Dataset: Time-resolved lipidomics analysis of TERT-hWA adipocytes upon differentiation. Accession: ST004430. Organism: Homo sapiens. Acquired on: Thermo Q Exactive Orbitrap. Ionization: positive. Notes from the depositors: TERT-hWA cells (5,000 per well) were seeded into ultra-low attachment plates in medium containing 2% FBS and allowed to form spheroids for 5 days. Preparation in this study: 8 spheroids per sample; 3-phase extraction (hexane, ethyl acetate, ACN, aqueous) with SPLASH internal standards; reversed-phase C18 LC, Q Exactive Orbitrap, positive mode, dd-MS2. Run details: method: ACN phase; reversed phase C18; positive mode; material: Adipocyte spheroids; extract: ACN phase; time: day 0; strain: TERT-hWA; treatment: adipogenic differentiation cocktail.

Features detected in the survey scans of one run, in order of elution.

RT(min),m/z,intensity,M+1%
10.41,822.603,8.4e4,-
10.41,258.170,4.1e4,-
10.45,1115.531,8.5e4,-
10.45,912.069,8.0e4,-
10.45,791.078,7.4e4,-
10.45,765.566,6.5e4,-
10.45,734.217,6.2e4,-
10.45,295.227,5.2e4,-
10.45,860.616,4.8e4,-
10.45,260.150,4.4e4,-
10.45,294.264,4.2e4,-
10.45,295.115,3.3e4,-
10.50,859.560,1.3e5,-
10.50,764.101,1.2e5,-
10.50,743.540,1.0e5,-
10.50,969.530,9.7e4,56
10.50,895.548,9.5e4,60
10.50,739.228,9.1e4,99
10.50,874.554,8.9e4,-
10.50,778.072,8.6e4,94
10.50,531.441,8.5e4,-
10.50,1037.517,8.1e4,-
10.50,945.563,6.9e4,-
10.50,854.732,6.9e4,-
10.50,267.158,5.6e4,-
10.50,562.542,5.1e4,-
10.50,326.269,3.4e4,-
10.54,901.541,1.4e5,61
10.54,877.576,1.3e5,53
10.54,844.080,1.2e5,-
10.54,873.567,1.2e5,-
10.54,492.442,1.0e5,-
10.54,840.573,7.6e4,-
10.54,1186.391,7.2e4,-
10.59,513.371,1.5e5,-
10.59,490.426,7.6e4,-
10.59,836.543,7.4e4,-
10.59,686.556,6.4e4,-
10.59,376.233,5.0e4,-
10.59,276.217,4.3e4,-
10.59,271.153,4.0e4,-
10.59,404.264,3.8e4,-
10.64,753.849,1.3e5,-
10.64,344.034,4.0e4,-
10.68,774.254,1.4e5,76
10.68,834.524,1.3e5,-
10.68,576.499,8.3e4,-
10.68,903.537,5.5e4,-
10.68,290.160,4.1e4,-
10.73,794.507,7.3e4,-
10.73,856.507,5.5e4,-
10.73,400.233,4.9e4,-
10.73,411.172,4.4e4,-
10.73,330.264,3.8e4,-
10.77,772.527,1.5e5,44
10.77,768.492,1.4e5,54
10.77,393.288,7.8e4,-
10.77,541.451,4.6e4,-
10.77,399.251,3.5e4,-
10.82,721.508,1.6e5,-
10.82,796.563,1.5e5,63
10.82,798.600,1.5e5,56
10.82,753.423,1.3e5,-
10.82,824.522,1.2e5,-
10.82,796.526,9.7e4,-
10.82,777.566,9.7e4,-
10.82,835.523,9.0e4,-
10.82,557.445,5.0e4,-
10.82,316.176,3.4e4,-
10.86,708.563,1.2e5,-
10.86,663.501,1.0e5,-
10.86,716.559,8.4e4,-
10.86,963.586,6.2e4,-
10.91,585.450,1.3e5,-
10.91,580.494,8.4e4,-
10.91,489.395,7.5e4,-
10.91,389.346,4.4e4,-
10.95,608.525,7.8e4,-
10.95,670.153,6.3e4,-
10.95,742.574,5.1e4,-
10.95,330.170,4.6e4,-
11.00,700.528,6.5e4,-
11.00,692.558,6.3e4,-
11.00,640.834,5.9e4,-
11.00,324.275,4.3e4,-
11.00,301.900,4.0e4,-
11.05,616.817,5.4e4,-
11.05,668.619,5.4e4,-
11.05,684.804,4.8e4,-
11.05,709.825,4.6e4,-
11.05,630.805,4.5e4,-
11.13,793.558,7.5e4,-
11.13,271.033,5.2e4,-
11.13,514.876,4.1e4,-
11.18,718.574,1.3e5,45
11.18,792.594,5.0e4,-
11.18,824.618,4.3e4,-
11.18,348.202,3.7e4,-
11.18,352.103,3.6e4,-
11.18,385.154,3.5e4,-
11.22,518.516,7.2e4,-
11.22,576.557,5.0e4,-
11.22,373.140,4.8e4,-
11.22,866.539,4.6e4,-
11.22,480.354,4.3e4,-
11.22,342.300,4.2e4,-
11.22,862.632,4.2e4,-
11.27,560.472,8.8e4,-
11.27,786.542,7.8e4,-
11.27,745.595,4.5e4,-
11.31,576.476,1.1e5,-
11.31,719.607,1.0e5,-
11.31,290.196,7.3e4,-
11.31,840.526,6.8e4,-
11.31,944.561,6.3e4,-
11.31,773.529,6.2e4,-
11.31,352.233,5.5e4,-
11.31,867.548,5.2e4,-
11.31,787.680,4.5e4,-
11.36,798.541,1.1e5,56
11.36,783.071,8.8e4,-
11.36,788.520,8.2e4,-
11.36,726.544,6.9e4,-
11.36,986.529,6.3e4,-
11.36,336.238,4.4e4,-
11.36,343.173,3.5e4,-
11.40,918.543,9.3e4,55
11.40,900.573,7.8e4,-
11.40,760.679,5.8e4,-
11.40,858.600,5.1e4,-
11.40,384.347,3.7e4,-
11.45,740.522,1.4e5,43
11.45,762.502,6.0e4,-
11.49,824.536,7.1e4,-
11.49,337.235,4.7e4,-
11.49,300.254,4.4e4,-
11.49,330.170,4.3e4,-
11.49,452.338,3.8e4,-
11.54,812.517,1.1e5,-
11.54,455.314,4.1e4,-
11.54,320.243,4.0e4,-
11.58,350.218,5.8e4,-
11.58,415.186,4.4e4,-
11.58,389.347,4.4e4,-
11.58,381.189,4.3e4,-
11.58,643.491,4.0e4,-
11.62,738.624,7.0e4,-
11.62,757.625,5.6e4,-
11.62,311.184,3.9e4,-
11.62,431.238,3.6e4,-
11.67,283.190,3.9e4,-
11.71,334.223,6.5e4,-
11.71,513.372,4.0e4,-
11.76,809.651,4.2e4,-
11.76,327.382,4.0e4,-
11.76,409.272,3.8e4,-
11.80,339.142,5.0e4,-
11.80,448.350,3.6e4,-
11.85,839.636,5.2e4,-
11.85,411.173,4.6e4,-
11.85,315.178,3.8e4,-
11.85,330.264,3.8e4,-
11.89,949.796,9.5e4,61
11.89,540.537,8.7e4,-
11.89,276.119,4.9e4,-
11.89,271.190,3.4e4,-
11.93,596.610,9.8e4,-
11.93,537.494,9.1e4,-
11.93,342.301,4.6e4,-
11.93,332.006,3.8e4,-
11.93,309.284,3.7e4,-
11.93,427.847,3.2e4,-
11.98,258.207,5.0e4,-
11.98,276.879,4.5e4,-
11.98,381.341,3.6e4,-
12.02,712.235,1.3e5,68
12.02,532.531,8.4e4,-
12.02,777.813,4.2e4,-
12.02,468.891,4.1e4,-
12.02,294.264,4.0e4,-
12.02,390.249,3.8e4,-
12.02,283.116,3.8e4,-
12.07,462.147,6.3e4,-
12.07,795.610,5.9e4,-
12.07,276.217,5.7e4,-
12.07,777.607,4.3e4,-
12.07,360.311,4.1e4,-
12.07,277.142,3.7e4,-
12.11,733.623,1.6e5,44
12.11,574.518,1.4e5,-
12.11,728.560,1.1e5,-
12.11,552.536,1.1e5,-
12.11,766.576,4.7e4,-
12.11,377.327,4.1e4,-
12.11,431.239,3.9e4,-
12.11,311.185,3.6e4,-
12.16,770.606,6.2e4,-
12.20,796.525,1.6e5,46
12.20,724.527,1.0e5,-
12.20,746.509,4.9e4,-
12.20,265.180,3.8e4,-
12.20,328.249,3.7e4,-
12.20,384.348,3.4e4,-
12.24,724.490,9.4e4,-
12.24,474.489,5.7e4,-
12.24,312.253,3.8e4,-
12.24,408.311,3.8e4,-
12.29,718.575,1.6e5,41
12.29,295.116,4.4e4,-
12.29,271.227,3.9e4,-
12.29,333.000,3.8e4,-
12.29,316.176,3.5e4,-
12.29,309.284,3.4e4,-
12.33,641.513,1.0e5,-
12.33,636.558,8.1e4,-
12.42,615.492,8.8e4,-
12.42,772.622,6.3e4,-
12.47,838.631,1.1e5,57
12.51,768.589,4.2e4,-
12.51,343.173,4.1e4,-
12.56,480.159,3.7e4,-
12.56,536.804,3.6e4,-
12.61,796.622,1.0e5,46
12.61,427.246,3.5e4,-
12.65,281.136,4.0e4,-
12.69,551.552,6.3e4,-
12.69,640.835,5.6e4,-
12.69,385.154,5.3e4,-
12.69,787.842,4.3e4,-
12.69,468.816,4.1e4,-
12.69,319.285,3.3e4,-
12.74,513.372,4.6e4,-
12.74,377.327,3.8e4,-
12.79,476.906,3.5e4,-
12.83,610.541,8.7e4,-
12.83,754.577,7.5e4,-
12.83,297.169,3.7e4,-
12.87,588.534,1.2e5,-
12.87,566.552,1.2e5,-
12.92,790.534,1.4e5,-
12.92,716.558,5.7e4,-
12.92,788.542,5.2e4,-
12.92,326.254,3.8e4,-
12.96,878.587,1.1e5,47
12.96,311.184,3.8e4,-
12.96,415.186,3.7e4,-
12.96,316.176,3.6e4,-
13.01,720.555,8.1e4,-
13.01,488.504,6.3e4,-
13.01,788.693,5.2e4,-
13.01,393.288,5.0e4,-
13.01,320.244,3.9e4,-
13.01,397.184,3.7e4,-
13.05,785.589,5.4e4,-
13.05,431.239,4.4e4,-
13.05,813.675,4.1e4,-
13.05,346.032,4.1e4,-
13.10,590.553,6.7e4,-
13.10,330.170,4.6e4,-
13.10,698.792,4.5e4,-
13.10,283.190,4.0e4,-
13.10,309.284,4.0e4,-
13.14,780.591,1.6e5,-
13.14,419.352,1.1e5,-
13.14,943.737,8.9e4,78
13.14,402.825,5.0e4,-
13.14,682.488,4.7e4,-
13.14,332.006,4.5e4,-
13.14,284.994,3.6e4,-
13.14,277.142,3.6e4,-
13.19,377.327,4.4e4,-
13.19,470.813,4.2e4,-
13.19,384.348,3.8e4,-
13.19,278.132,3.8e4,-
13.23,305.245,3.8e4,-
13.23,322.295,3.5e4,-
13.28,367.173,4.3e4,-
13.28,470.246,3.8e4,-
13.28,479.395,3.8e4,-
13.32,800.673,6.7e4,-
13.41,708.821,4.8e4,-
13.41,312.253,4.3e4,-
13.45,799.670,1.2e5,-
13.45,402.358,4.9e4,-
13.45,300.254,4.2e4,-
13.50,652.672,1.6e5,38
13.50,596.610,1.4e5,-
13.50,624.641,6.9e4,-
13.50,639.660,6.2e4,-
13.50,562.818,5.4e4,-
13.50,468.816,5.1e4,-
13.50,630.806,4.4e4,-
13.50,415.186,4.3e4,-
13.50,257.100,4.3e4,-
13.54,355.281,4.5e4,-
13.54,284.186,4.5e4,-
13.54,327.382,4.1e4,-
13.54,271.227,3.7e4,-
13.54,555.177,3.6e4,-
13.59,612.557,1.0e5,-
13.59,322.223,5.3e4,-
13.59,252.181,3.9e4,-
13.59,776.807,3.6e4,-
13.63,420.260,4.9e4,-
13.63,373.140,4.7e4,-
13.63,332.999,4.1e4,-
13.63,326.254,4.0e4,-
13.63,538.800,3.5e4,-
13.68,802.633,5.7e4,-
13.68,400.903,4.9e4,-
13.72,470.246,4.0e4,-
13.72,348.202,3.8e4,-
13.77,591.497,8.5e4,-
13.77,286.274,4.2e4,-
13.81,704.559,6.7e4,-
13.81,427.847,4.1e4,-
13.81,383.169,3.9e4,-
13.85,830.809,4.8e4,-
13.85,309.284,3.9e4,-
13.85,406.244,3.5e4,-
13.94,276.879,4.7e4,-
13.94,954.757,3.9e4,-
13.94,352.983,3.6e4,-
13.99,773.654,4.9e4,-
13.99,260.194,4.2e4,-
13.99,296.244,4.1e4,-
13.99,366.264,4.1e4,-
14.03,322.296,4.4e4,-
14.03,283.176,4.2e4,-
14.08,359.254,4.8e4,-
14.12,797.627,8.2e4,70
14.12,792.672,7.4e4,-
14.12,468.891,4.5e4,-
14.16,495.835,3.4e4,-
14.21,476.905,4.3e4,-
14.21,538.801,3.6e4,-
14.21,285.243,3.6e4,-
14.30,835.667,1.0e5,60
14.30,312.253,4.1e4,-
14.30,330.264,3.7e4,-
14.39,470.246,3.8e4,-
14.43,338.269,3.7e4,-
14.48,399.179,6.9e4,-
14.48,336.238,4.3e4,-
14.48,284.186,4.1e4,-
14.48,302.233,4.0e4,-
14.48,572.436,3.5e4,-
14.53,820.779,4.2e4,-
14.57,815.693,1.3e5,35
14.57,748.622,8.0e4,-
14.57,816.649,7.2e4,-
14.57,470.813,4.5e4,-
14.57,390.249,4.0e4,-
14.57,351.178,3.5e4,-
14.61,845.802,4.1e4,-
14.61,322.296,3.9e4,-
14.61,320.244,3.8e4,-
14.66,346.032,4.1e4,-
14.70,809.651,8.2e4,-
14.70,332.006,4.6e4,-
14.70,283.176,3.8e4,-
14.70,381.341,3.7e4,-
14.70,352.984,3.6e4,-
14.75,827.702,8.6e4,55
14.75,702.538,4.1e4,-
14.79,296.244,4.6e4,-
14.84,448.351,4.4e4,-
14.93,541.451,4.9e4,-
14.93,431.238,4.4e4,-
14.93,257.100,4.2e4,-
14.93,489.877,3.7e4,-
14.93,402.825,3.6e4,-
14.97,409.272,5.3e4,-
14.97,293.210,4.5e4,-
14.97,421.889,4.4e4,-
14.97,260.194,4.0e4,-
15.02,800.306,1.0e5,73
15.02,640.588,5.7e4,-
15.02,488.956,4.0e4,-
15.06,645.544,7.1e4,-
15.06,694.719,6.9e4,-
15.06,400.828,4.4e4,-
15.06,359.254,4.1e4,-
15.06,406.329,3.6e4,-
15.20,619.528,9.2e4,-
15.20,462.147,7.7e4,-
15.20,332.006,4.9e4,-
15.24,309.284,4.1e4,-
15.24,373.140,3.7e4,-
15.28,670.612,9.6e4,-
15.28,427.847,3.7e4,-
15.33,429.319,4.5e4,-
15.33,311.221,3.8e4,-
15.37,375.214,3.6e4,-
15.42,329.230,5.7e4,-
15.46,538.801,5.5e4,-
15.46,470.813,5.3e4,-
15.46,322.296,4.0e4,-
15.51,635.880,4.5e4,-
15.51,273.139,4.5e4,-
